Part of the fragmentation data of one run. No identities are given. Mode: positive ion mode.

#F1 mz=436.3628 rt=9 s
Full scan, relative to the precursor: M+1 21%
- tall [> 30 %]: 100.113 / 104.284 / 249.301 / 255.175 / 296.435 / 334.532

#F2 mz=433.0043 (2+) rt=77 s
- tall [> 30 %]: 104.993 / 186.996 / 268.999
- medium [10–30 %]: 155.071
- short [≤ 10 %]: 55.028 / 55.055 / 83.050 / 86.774 / 99.234 / 111.045 / 155.082 / 172.692 / 276.063 / 351.003

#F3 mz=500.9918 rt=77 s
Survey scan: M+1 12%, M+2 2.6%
- tall [> 30 %]: 104.993 / 186.995 / 268.999 / 418.989
- medium [10–30 %]: 254.982 / 336.986 / 433.006
- short [≤ 10 %]: 90.977 / 172.980 / 315.833 / 351.003 / 358.098 / 440.484 / 447.748 / 500.994

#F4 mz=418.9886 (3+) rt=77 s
- tall [> 30 %]: 104.993 / 186.995 / 254.983 / 268.998
- medium [10–30 %]: 172.979
- short [≤ 10 %]: 89.342 / 90.977 / 99.096 / 105.770 / 107.098 / 120.429 / 134.186 / 149.023 / 153.759 / 382.468 / 660.123

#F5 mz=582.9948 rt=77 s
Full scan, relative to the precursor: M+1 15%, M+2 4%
- tall [> 30 %]: 104.993 / 186.995 / 268.999 / 418.989 / 433.003 / 500.989
- medium [10–30 %]: 172.981 / 254.982 / 515.006
- short [≤ 10 %]: 69.095 / 163.127 / 243.243 / 351.001

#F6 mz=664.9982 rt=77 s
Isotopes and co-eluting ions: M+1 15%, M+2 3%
- tall [> 30 %]: 104.993 / 186.995 / 500.991 / 515.007
- medium [10–30 %]: 268.998 / 433.004
- short [≤ 10 %]: 52.975 / 137.918 / 172.979 / 254.983 / 418.988 / 466.040 / 468.839 / 582.995

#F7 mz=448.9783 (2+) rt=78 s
- tall [> 30 %]: 284.972
- medium [10–30 %]: 120.966 / 202.969
- short [≤ 10 %]: 77.191 / 104.993 / 117.712 / 186.996 / 191.707 / 221.831 / 232.582 / 253.437 / 268.998 / 329.559 / 343.363 / 366.976 / 456.683

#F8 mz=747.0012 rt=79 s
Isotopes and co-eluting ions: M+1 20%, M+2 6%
- tall [> 30 %]: 104.992 / 186.995 / 268.999 / 515.007 / 582.992
- medium [10–30 %]: 56.068 / 83.011 / 108.896 / 156.068 / 158.922 / 286.123 / 433.003 / 597.015 / 611.390

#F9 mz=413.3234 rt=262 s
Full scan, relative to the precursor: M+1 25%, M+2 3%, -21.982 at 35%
- tall [> 30 %]: 413.324
- short [≤ 10 %]: 171.853 / 203.215 / 304.673

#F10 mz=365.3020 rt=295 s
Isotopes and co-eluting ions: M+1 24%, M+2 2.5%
- tall [> 30 %]: 365.302
- short [≤ 10 %]: 66.909 / 70.029 / 93.015 / 194.845 / 228.865

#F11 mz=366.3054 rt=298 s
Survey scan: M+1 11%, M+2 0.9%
- tall [> 30 %]: 366.306
- short [≤ 10 %]: 90.400 / 140.909 / 289.613 / 330.043 / 334.509

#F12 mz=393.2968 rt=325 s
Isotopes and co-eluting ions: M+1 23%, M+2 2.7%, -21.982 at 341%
- tall [> 30 %]: 393.297

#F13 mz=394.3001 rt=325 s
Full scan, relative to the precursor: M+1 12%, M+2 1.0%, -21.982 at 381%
- tall [> 30 %]: 394.301
- short [≤ 10 %]: 51.319 / 71.627 / 119.227 / 138.601 / 192.438 / 296.620 / 303.413 / 335.662

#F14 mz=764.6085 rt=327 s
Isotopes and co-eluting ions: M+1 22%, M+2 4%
- tall [> 30 %]: 393.297 / 394.300
- short [≤ 10 %]: 59.485 / 88.233 / 104.280 / 113.435 / 159.559 / 178.326 / 207.236 / 237.395 / 250.398

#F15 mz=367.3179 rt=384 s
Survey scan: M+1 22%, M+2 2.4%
- tall [> 30 %]: 367.318
- short [≤ 10 %]: 61.090 / 178.017 / 220.267

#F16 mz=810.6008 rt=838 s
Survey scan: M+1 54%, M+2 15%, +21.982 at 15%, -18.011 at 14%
- tall [> 30 %]: 86.097 / 184.073 / 810.597
- medium [10–30 %]: 71.074 / 98.985 / 125.000
- short [≤ 10 %]: 60.082 / 60.947 / 146.982 / 172.946 / 289.939 / 312.061 / 781.792

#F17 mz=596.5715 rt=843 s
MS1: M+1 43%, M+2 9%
- tall [> 30 %]: 59.061
- short [≤ 10 %]: 72.078 / 301.375 / 438.478

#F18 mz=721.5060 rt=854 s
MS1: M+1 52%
- tall [> 30 %]: 59.061
- medium [10–30 %]: 721.506
- short [≤ 10 %]: 72.039 / 291.895 / 294.736

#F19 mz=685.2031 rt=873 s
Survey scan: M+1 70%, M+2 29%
- tall [> 30 %]: 91.058 / 685.204
- medium [10–30 %]: 73.048 / 114.074 / 359.027 / 360.031
- short [≤ 10 %]: 74.047 / 167.056 / 174.193 / 225.043 / 226.044 / 227.022 / 228.023 / 239.096 / 268.978 / 285.010 / 286.009 / 299.061 / 342.997 / 343.997 / 406.008 / 429.089 / 430.090

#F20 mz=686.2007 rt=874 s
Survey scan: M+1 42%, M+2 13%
- tall [> 30 %]: 91.058 / 686.202
- medium [10–30 %]: 73.048 / 114.074 / 361.027
- short [≤ 10 %]: 92.057 / 116.070 / 167.056 / 184.216 / 225.043 / 227.022 / 239.096 / 285.011 / 299.066 / 357.072 / 359.028 / 360.029 / 429.089 / 431.088 / 540.035

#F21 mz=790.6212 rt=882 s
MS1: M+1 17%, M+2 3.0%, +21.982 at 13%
- tall [> 30 %]: 86.097 / 184.073 / 790.624
- medium [10–30 %]: 71.074 / 98.985 / 125.000 / 185.077 / 186.078
- short [≤ 10 %]: 59.054 / 60.082 / 87.100 / 93.012 / 104.107 / 296.050 / 303.861 / 431.526 / 656.384

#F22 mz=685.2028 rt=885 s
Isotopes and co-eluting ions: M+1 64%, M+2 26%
- tall [> 30 %]: 91.058 / 685.204
- medium [10–30 %]: 73.048 / 114.074 / 359.028 / 360.028 / 430.090
- short [≤ 10 %]: 92.057 / 167.055 / 191.186 / 225.042 / 226.044 / 227.022 / 239.094 / 239.870 / 240.096 / 268.979 / 299.060 / 300.066 / 343.998 / 355.071 / 366.980 / 429.087

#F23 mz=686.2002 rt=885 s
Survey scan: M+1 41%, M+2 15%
- tall [> 30 %]: 91.058 / 686.203
- medium [10–30 %]: 73.048 / 114.074 / 167.056 / 225.043
- short [≤ 10 %]: 92.057 / 93.055 / 141.879 / 227.022 / 239.096 / 241.094 / 285.010 / 287.005 / 343.998 / 359.029 / 360.027 / 361.028 / 429.088 / 431.085

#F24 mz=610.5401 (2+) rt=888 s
- tall [> 30 %]: 311.258 / 339.289 / 575.502
- medium [10–30 %]: 55.055 / 67.055 / 69.071 / 71.025 / 81.071 / 83.086 / 95.086 / 97.102 / 109.101 / 218.202 / 247.559 / 467.830

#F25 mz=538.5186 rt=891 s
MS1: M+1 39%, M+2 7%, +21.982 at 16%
- tall [> 30 %]: 282.279
- medium [10–30 %]: 62.061 / 300.290 / 538.519
- short [≤ 10 %]: 57.071 / 67.055 / 127.140 / 254.248 / 270.077 / 283.262 / 310.310 / 328.320 / 407.859

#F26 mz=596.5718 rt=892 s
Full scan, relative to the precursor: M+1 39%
- tall [> 30 %]: 59.061
- short [≤ 10 %]: 116.710 / 370.710

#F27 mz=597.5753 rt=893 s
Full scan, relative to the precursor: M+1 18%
- tall [> 30 %]: 59.061
- short [≤ 10 %]: 60.064 / 107.046 / 190.194 / 296.073

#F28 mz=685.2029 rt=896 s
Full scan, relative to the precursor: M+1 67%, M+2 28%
- tall [> 30 %]: 91.058 / 685.203
- medium [10–30 %]: 73.047 / 114.074 / 359.028 / 360.029 / 430.091
- short [≤ 10 %]: 92.057 / 115.020 / 149.045 / 167.056 / 221.086 / 225.043 / 226.044 / 227.023 / 239.095 / 240.098 / 267.995 / 285.010 / 286.011 / 292.813 / 342.997 / 343.998 / 356.072 / 358.052 / 382.045 / 429.088

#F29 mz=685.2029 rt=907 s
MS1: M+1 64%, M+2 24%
- tall [> 30 %]: 91.058 / 685.203
- medium [10–30 %]: 73.048 / 114.074 / 167.056 / 225.043 / 359.030
- short [≤ 10 %]: 61.011 / 61.929 / 68.987 / 149.045 / 226.042 / 227.022 / 239.094 / 240.096 / 268.977 / 285.011 / 303.860 / 355.076 / 360.029 / 429.089 / 430.086

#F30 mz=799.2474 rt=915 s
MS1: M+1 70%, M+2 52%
- tall [> 30 %]: 59.061
- short [≤ 10 %]: 303.865 / 438.105 / 585.974 / 753.680

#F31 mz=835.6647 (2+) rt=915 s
- tall [> 30 %]: 835.667
- medium [10–30 %]: 86.097
- short [≤ 10 %]: 58.276 / 62.124 / 64.694 / 71.074 / 72.640 / 75.567 / 102.934 / 114.357 / 116.273 / 146.982 / 198.559 / 205.645 / 278.361 / 301.506 / 612.604 / 652.599 / 776.599

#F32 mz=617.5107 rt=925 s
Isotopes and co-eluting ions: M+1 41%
- tall [> 30 %]: 617.510
- short [≤ 10 %]: 142.917 / 263.093 / 266.767 / 310.011

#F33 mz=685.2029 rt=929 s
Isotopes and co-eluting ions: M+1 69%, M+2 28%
- tall [> 30 %]: 91.058 / 685.203
- medium [10–30 %]: 73.047 / 114.074 / 360.030
- short [≤ 10 %]: 167.055 / 168.057 / 225.044 / 239.095 / 285.009 / 286.010 / 299.060 / 303.860 / 359.028 / 406.789 / 429.087 / 430.091

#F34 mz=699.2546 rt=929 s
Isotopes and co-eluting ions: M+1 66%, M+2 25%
- tall [> 30 %]: 73.048 / 91.058 / 114.074 / 167.055 / 225.043 / 226.044 / 227.022 / 239.095 / 240.095 / 682.229 / 699.256
- medium [10–30 %]: 50.036 / 98.019 / 168.055 / 221.082 / 266.997 / 295.104 / 296.103 / 299.062 / 300.059 / 369.119 / 370.124 / 642.138 / 678.655

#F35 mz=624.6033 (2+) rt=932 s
- tall [> 30 %]: 59.061
- short [≤ 10 %]: 85.322 / 90.138 / 218.618 / 232.636 / 413.742 / 600.979

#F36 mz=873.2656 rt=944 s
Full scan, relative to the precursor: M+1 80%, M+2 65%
- tall [> 30 %]: 114.003 / 303.862 / 560.686 / 610.679 / 737.323

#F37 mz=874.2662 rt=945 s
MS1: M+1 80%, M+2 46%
- tall [> 30 %]: 68.481 / 72.118 / 73.659 / 303.860 / 463.768 / 874.267

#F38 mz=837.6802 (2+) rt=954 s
- tall [> 30 %]: 837.681
- medium [10–30 %]: 86.097 / 146.982
- short [≤ 10 %]: 71.074 / 145.414 / 288.307 / 303.817 / 309.046 / 413.761 / 425.704 / 465.362 / 614.627 / 654.618 / 778.626 / 858.923

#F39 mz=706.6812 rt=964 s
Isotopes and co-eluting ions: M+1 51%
- tall [> 30 %]: 59.061
- short [≤ 10 %]: 470.888 / 521.991 / 630.610 / 652.804

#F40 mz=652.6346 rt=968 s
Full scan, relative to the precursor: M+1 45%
- tall [> 30 %]: 59.061
- short [≤ 10 %]: 51.055 / 83.096 / 207.126

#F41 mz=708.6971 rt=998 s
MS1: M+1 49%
- tall [> 30 %]: 59.061
- short [≤ 10 %]: 145.193 / 321.374 / 675.836

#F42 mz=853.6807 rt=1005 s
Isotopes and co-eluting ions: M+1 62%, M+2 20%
- tall [> 30 %]: 136.163 / 177.163 / 260.955 / 464.955

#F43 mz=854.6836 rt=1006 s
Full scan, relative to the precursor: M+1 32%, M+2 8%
- tall [> 30 %]: 60.064 / 60.082 / 146.172 / 193.830 / 252.725

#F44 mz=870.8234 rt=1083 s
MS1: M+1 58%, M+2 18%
- tall [> 30 %]: 77.983 / 163.158 / 241.945 / 532.861 / 841.333

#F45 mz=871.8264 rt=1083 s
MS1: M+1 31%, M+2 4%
- tall [> 30 %]: 66.521 / 66.531 / 352.242 / 394.617 / 430.686

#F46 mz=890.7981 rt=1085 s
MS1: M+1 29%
- tall [> 30 %]: 460.572 / 890.809

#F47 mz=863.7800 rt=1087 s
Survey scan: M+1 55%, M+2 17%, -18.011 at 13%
- tall [> 30 %]: 276.897 / 314.741 / 452.302 / 518.539 / 519.685 / 772.351 / 863.771

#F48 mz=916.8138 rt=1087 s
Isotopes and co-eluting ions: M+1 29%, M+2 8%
- tall [> 30 %]: 69.947 / 93.018 / 137.833 / 142.082 / 303.813 / 648.317 / 724.005 / 773.948 / 916.808

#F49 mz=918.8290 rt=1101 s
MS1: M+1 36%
- tall [> 30 %]: 219.983 / 303.818 / 556.547 / 856.144 / 918.822

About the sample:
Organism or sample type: Mus musculus
Instrument: Thermo Q Exactive HF hybrid Orbitrap
Study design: Murine pancreatic cancer cells were treated with the glutamine antagonist DON or vehicle and analysed by lipidomics. The study asks how broad glutamine antagonism changes membrane lipid levels in PDAC cells.
Sample: treatment: DON (6-diazo-5-oxo-L-norleucine); material: Cultured cells; chromatography: HILIC; WatersTM CSH-C18 (2.1 x100 mm, 1.7 μm)
Project: Targeting Pancreatic Cancer Metabolic Dependencies through Glutamine Antagonism (Lipidomics mus musculus)
Accession: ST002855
